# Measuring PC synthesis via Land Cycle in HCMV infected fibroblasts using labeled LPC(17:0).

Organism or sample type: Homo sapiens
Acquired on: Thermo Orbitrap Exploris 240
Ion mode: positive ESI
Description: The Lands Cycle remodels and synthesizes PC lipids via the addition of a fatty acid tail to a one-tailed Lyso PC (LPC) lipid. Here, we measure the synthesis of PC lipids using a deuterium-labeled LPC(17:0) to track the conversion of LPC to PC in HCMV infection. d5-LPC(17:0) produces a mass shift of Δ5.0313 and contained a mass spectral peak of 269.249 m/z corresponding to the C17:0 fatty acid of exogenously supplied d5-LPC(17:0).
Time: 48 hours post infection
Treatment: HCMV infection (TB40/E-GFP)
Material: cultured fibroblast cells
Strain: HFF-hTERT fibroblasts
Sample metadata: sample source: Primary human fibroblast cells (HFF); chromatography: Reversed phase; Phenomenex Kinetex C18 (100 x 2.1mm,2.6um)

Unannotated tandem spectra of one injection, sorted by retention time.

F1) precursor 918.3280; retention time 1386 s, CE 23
[152.4996,92]
[193.1297,99]
[193.7695,93]
[214.0318,100]

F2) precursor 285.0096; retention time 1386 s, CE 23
[98.9011,98]
[185.0416,100]

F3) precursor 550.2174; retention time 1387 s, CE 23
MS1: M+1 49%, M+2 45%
[151.0594,74]
[234.9345,75]
[315.7594,67]
[375.0854,79]
[384.0093,100]
[387.7375,80]
[519.1948,78]

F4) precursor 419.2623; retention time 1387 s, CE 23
[100.9147,74]
[129.8502,76]
[139.1657,77]
[163.8207,81]
[296.0100,70]
[350.8916,100]

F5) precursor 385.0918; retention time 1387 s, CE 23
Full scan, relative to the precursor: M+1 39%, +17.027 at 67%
[77.0702,5]
[111.0491,5]
[121.1320,6]
[180.9609,6]
[332.7178,6]
[385.0916,100]

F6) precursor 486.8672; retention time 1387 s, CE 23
[74.0494,98]
[90.9630,99]
[280.9886,95]
[376.9095,100]
[396.8769,98]
[432.3621,95]

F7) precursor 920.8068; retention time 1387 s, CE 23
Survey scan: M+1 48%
[203.4967,100]
[237.8634,96]

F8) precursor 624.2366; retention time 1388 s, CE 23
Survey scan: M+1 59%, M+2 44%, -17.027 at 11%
[71.0070,86]
[82.0277,79]
[89.8720,89]
[176.2182,82]
[241.1426,77]
[269.9633,85]
[290.2488,81]
[309.8505,76]
[416.0175,100]
[619.0563,94]

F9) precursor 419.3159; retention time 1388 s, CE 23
[52.9075,89]
[73.0732,79]
[87.8764,74]
[209.9775,84]
[350.8955,100]
[377.9194,73]

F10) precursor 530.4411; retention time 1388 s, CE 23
[87.0344,84]
[130.9454,86]
[174.1639,84]
[177.8552,100]
[225.8932,95]
[285.2596,85]
[300.6843,83]
[346.7779,94]
[397.3660,89]

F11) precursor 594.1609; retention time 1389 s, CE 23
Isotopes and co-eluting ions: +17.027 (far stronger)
[162.0834,81]
[197.0483,100]
[203.0706,83]
[284.9147,86]
[314.7585,83]
[411.2570,98]

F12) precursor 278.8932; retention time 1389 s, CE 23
[77.6534,78]
[92.3312,81]
[251.9896,100]

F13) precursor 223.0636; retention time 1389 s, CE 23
[94.1102,23]
[135.0806,26]
[159.8658,27]
[223.0638,100]

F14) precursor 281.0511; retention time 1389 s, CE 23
[51.0388,17]
[55.0122,20]
[88.9782,24]
[122.8680,19]
[151.0066,18]
[203.0851,100]
[210.2406,17]
[221.7863,19]
[224.8754,17]
[270.1172,17]
[281.0515,42]

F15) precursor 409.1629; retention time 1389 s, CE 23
[55.0428,31]
[79.1074,28]
[245.2341,30]
[311.0665,29]
[341.9543,30]
[409.1614,100]

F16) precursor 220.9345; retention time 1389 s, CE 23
[63.9494,16]
[90.9766,100]

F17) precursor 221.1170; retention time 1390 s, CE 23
[52.0103,10]
[62.9167,8]
[62.9239,8]
[90.9767,42]
[199.8234,9]
[205.9203,9]
[221.1171,100]

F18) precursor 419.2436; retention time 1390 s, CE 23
[61.0828,57]
[73.8749,54]
[202.0889,100]
[350.8926,73]
[351.3253,69]
[371.9476,60]

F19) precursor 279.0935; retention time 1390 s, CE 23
[187.1941,32]
[195.8208,33]
[213.1494,28]
[279.0935,100]

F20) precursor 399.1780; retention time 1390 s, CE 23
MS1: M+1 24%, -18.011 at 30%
[62.9163,2]
[96.8810,2]
[108.1035,2]
[115.0539,2]
[207.7935,2]
[248.8385,3]
[275.9420,3]
[302.2718,2]
[399.1777,100]

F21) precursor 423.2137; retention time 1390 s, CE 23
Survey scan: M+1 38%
[60.0594,10]
[135.9209,10]
[183.1789,10]
[423.2140,100]

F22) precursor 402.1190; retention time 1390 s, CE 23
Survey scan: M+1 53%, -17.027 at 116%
[66.8874,75]
[82.9792,93]
[120.9927,76]
[153.9414,87]
[159.2001,72]
[163.0153,73]
[172.1718,75]
[238.0973,88]
[349.3235,100]

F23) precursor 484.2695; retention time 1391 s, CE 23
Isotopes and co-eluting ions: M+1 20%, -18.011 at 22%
[85.0612,96]
[168.2144,94]
[402.4901,87]
[484.2755,100]

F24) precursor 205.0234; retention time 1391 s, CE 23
[85.0634,19]
[124.8329,18]
[205.0235,100]

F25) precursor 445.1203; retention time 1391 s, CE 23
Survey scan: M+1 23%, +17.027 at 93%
[53.9236,44]
[129.9789,41]
[341.0215,53]
[359.0293,100]
[392.2095,39]

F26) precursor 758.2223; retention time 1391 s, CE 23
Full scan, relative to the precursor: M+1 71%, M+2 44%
[116.0148,4]
[122.9112,5]
[130.8382,4]
[167.0556,7]
[176.8382,4]
[184.0737,9]
[198.9139,4]
[205.9298,4]
[221.0846,14]
[225.0434,8]
[239.0954,19]
[281.0498,29]
[289.2159,4]
[299.0613,100]
[341.0178,8]
[355.0699,46]
[359.0283,35]
[415.0371,37]
[429.0877,54]
[503.1076,57]
[596.1824,5]
[758.2280,6]

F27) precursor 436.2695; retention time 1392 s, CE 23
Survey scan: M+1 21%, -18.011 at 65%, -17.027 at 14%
[55.3277,94]
[67.4905,93]
[69.4082,91]
[79.4114,96]
[87.0461,88]
[118.3555,100]
[177.6868,86]
[264.3118,97]
[286.5101,97]

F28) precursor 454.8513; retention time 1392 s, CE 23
[52.2705,100]
[107.1309,89]
[149.1661,94]
[185.8039,95]
[210.4901,83]

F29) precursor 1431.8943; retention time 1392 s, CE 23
[182.0427,65]
[202.0888,100]
[247.9070,57]
[657.9465,56]
[864.0566,56]
[975.1228,56]
[1238.9572,59]

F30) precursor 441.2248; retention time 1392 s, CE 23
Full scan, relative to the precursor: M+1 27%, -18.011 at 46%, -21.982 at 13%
[102.1362,3]
[107.0023,4]
[141.0881,4]
[149.8628,4]
[215.1685,4]
[233.8494,3]
[248.8734,3]
[263.9209,4]
[309.3139,4]
[368.0926,5]
[386.3495,3]
[441.2243,100]

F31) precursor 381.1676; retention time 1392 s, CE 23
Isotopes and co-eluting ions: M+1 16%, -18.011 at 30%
[65.0390,5]
[67.9549,5]
[104.1402,5]
[244.1292,5]
[302.3661,6]
[381.1671,100]

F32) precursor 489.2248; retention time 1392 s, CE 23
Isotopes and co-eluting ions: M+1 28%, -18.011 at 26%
[60.9955,7]
[84.9819,9]
[207.1441,7]
[396.3792,8]
[435.3422,7]
[463.2050,7]
[489.2249,100]

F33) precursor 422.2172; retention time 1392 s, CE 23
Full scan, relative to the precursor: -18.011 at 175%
[61.0188,100]
[74.9573,90]
[155.8461,89]
[409.9399,91]

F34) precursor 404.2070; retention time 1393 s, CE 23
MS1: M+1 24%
[104.8837,63]
[123.9297,55]
[138.8238,67]
[173.8293,59]
[192.9646,61]
[202.0656,100]

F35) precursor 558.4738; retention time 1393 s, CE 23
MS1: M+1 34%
[130.0088,75]
[173.1688,72]
[219.1737,100]
[230.9398,75]
[268.9271,69]
[394.8616,74]
[438.1723,68]

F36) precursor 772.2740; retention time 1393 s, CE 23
[88.9782,72]
[135.1196,41]
[143.0526,37]
[176.8027,38]
[184.0734,100]
[235.7871,40]
[239.0965,45]
[262.0965,35]
[368.2164,41]

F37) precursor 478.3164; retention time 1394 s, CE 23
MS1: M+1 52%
[68.9297,100]
[84.9281,84]
[144.9698,88]
[154.8719,88]
[172.7935,90]
[348.1078,99]
[463.9537,100]

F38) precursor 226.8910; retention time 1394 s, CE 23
[62.9638,43]
[64.8952,44]
[136.8471,47]
[173.0050,45]
[177.1415,49]
[188.0905,42]
[226.8910,100]

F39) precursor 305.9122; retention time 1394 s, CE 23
[54.0336,88]
[56.9411,74]
[233.0400,82]
[254.1150,100]
[290.3288,97]

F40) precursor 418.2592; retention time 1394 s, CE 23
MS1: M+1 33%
[78.9427,69]
[88.9780,68]
[94.9804,67]
[185.1240,70]
[221.2221,66]
[234.9023,72]
[239.1616,65]
[239.2841,60]
[275.6927,67]
[280.1376,63]
[327.9182,100]

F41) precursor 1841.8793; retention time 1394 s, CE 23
[156.3542,83]
[237.2388,69]
[386.3860,79]
[543.7696,86]
[573.9921,78]
[616.4162,74]
[735.3740,94]
[819.0843,78]
[1249.1674,89]
[1364.6868,84]
[1406.1298,79]
[1663.5511,100]

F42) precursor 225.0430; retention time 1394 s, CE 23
[63.9995,36]
[86.0005,41]
[91.0327,42]
[202.9542,35]
[225.0434,100]

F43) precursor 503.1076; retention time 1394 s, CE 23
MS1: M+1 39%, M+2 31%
[71.9662,20]
[149.0452,53]
[170.1942,24]
[274.1566,23]
[275.7357,24]
[281.0510,36]
[299.0616,100]
[318.0207,19]
[415.0369,83]

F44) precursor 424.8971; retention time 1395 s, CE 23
[81.0387,89]
[161.9546,100]
[165.1577,88]
[215.8496,97]
[273.1245,97]
[422.1707,86]

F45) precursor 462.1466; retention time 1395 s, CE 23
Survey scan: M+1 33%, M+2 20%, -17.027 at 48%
[69.0544,97]
[76.9801,94]
[87.9170,93]
[92.0666,100]
[128.0751,99]

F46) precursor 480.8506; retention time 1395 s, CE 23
[230.1412,90]
[249.9264,100]
[250.9601,84]
[398.2160,96]

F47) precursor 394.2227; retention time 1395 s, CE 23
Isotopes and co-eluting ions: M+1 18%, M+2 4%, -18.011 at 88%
[67.0742,100]
[85.9712,96]
[90.9851,84]
[144.8873,81]
[160.9781,87]
[178.9292,95]
[191.0758,89]
[198.8684,82]
[286.7664,91]

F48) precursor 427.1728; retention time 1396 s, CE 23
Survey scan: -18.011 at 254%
[58.9882,15]
[98.0947,17]
[104.1425,18]
[114.1368,18]
[150.0036,19]
[160.8048,18]
[255.2516,17]
[427.1726,100]

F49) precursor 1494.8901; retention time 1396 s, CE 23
[187.9793,100]
[187.9918,92]
[297.8990,91]
[338.2719,92]
[377.1042,87]
[382.4680,96]
[611.5386,94]
[921.7021,90]
[1060.4708,86]

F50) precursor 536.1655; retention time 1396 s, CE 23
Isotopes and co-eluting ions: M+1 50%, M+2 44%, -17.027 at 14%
[71.8998,26]
[116.9905,21]
[119.0861,23]
[144.9906,24]
[147.9706,22]
[148.9272,25]
[210.8039,23]
[264.9266,22]
[281.0505,30]
[299.0619,100]
[359.0296,23]
[415.0361,29]
[463.7185,28]
[503.1058,37]

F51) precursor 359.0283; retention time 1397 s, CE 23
[56.0413,72]
[59.0568,71]
[59.5931,66]
[63.4821,72]
[64.7028,100]
[65.1142,68]
[72.8697,74]
[79.5093,80]
[82.8450,75]
[86.5407,72]
[135.1839,78]
[139.6853,80]
[214.9033,69]
[249.3689,69]
